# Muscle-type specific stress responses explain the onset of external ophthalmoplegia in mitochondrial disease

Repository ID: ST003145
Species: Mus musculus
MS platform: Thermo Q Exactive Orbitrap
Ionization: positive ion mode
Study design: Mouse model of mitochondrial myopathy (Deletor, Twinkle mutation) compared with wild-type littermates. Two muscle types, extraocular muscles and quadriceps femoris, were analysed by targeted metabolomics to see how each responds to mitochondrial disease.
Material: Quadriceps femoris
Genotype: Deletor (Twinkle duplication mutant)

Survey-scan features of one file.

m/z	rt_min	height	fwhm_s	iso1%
362.987	1.76	1.5e6	9	48
540.426	1.76	1.4e6	13	37
357.215	1.76	1.4e6	8	34
334.479	1.76	1.3e6	8	34
334.730	1.76	1.1e6	8	-
350.207	1.76	9.7e5	9	31
263.935	1.76	6.7e5	6	-
568.457	1.76	6.6e5	13	33
405.273	1.76	5.0e5	8	75
405.524	1.76	4.5e5	14	-
372.219	1.76	2.9e5	9	46
381.056	1.76	2.7e5	7	-
362.298	1.76	2.4e5	8	52
381.257	1.76	2.4e5	8	-
521.657	1.76	1.8e5	11	102
261.121	1.76	1.8e5	94	-
335.231	1.76	1.6e5	7	-
268.186	1.76	1.5e5	6	-
434.534	1.76	1.5e5	5	-
293.191	1.78	1.9e6	24	37
351.243	1.78	1.9e6	9	69
256.850	1.78	1.1e6	9	44
434.780	1.78	8.4e5	13	-
433.782	1.78	4.7e5	11	-
383.400	1.78	4.5e5	22	-
427.378	1.78	3.0e5	8	-
637.305	1.78	2.4e5	8	-
498.805	1.78	2.2e5	8	-
332.185	1.78	2.1e5	11	-
375.250	1.78	2.0e5	6	-
365.212	1.78	1.8e5	9	-
448.247	1.78	1.6e5	8	-
449.360	1.78	1.6e5	7	-
623.325	1.78	1.5e5	6	-
680.480	1.80	2.6e6	11	43
654.332	1.80	2.1e6	11	42
441.788	1.80	1.7e6	12	45
801.552	1.80	1.4e6	9	54
445.636	1.80	1.2e6	9	65
483.647	1.80	1.1e6	9	87
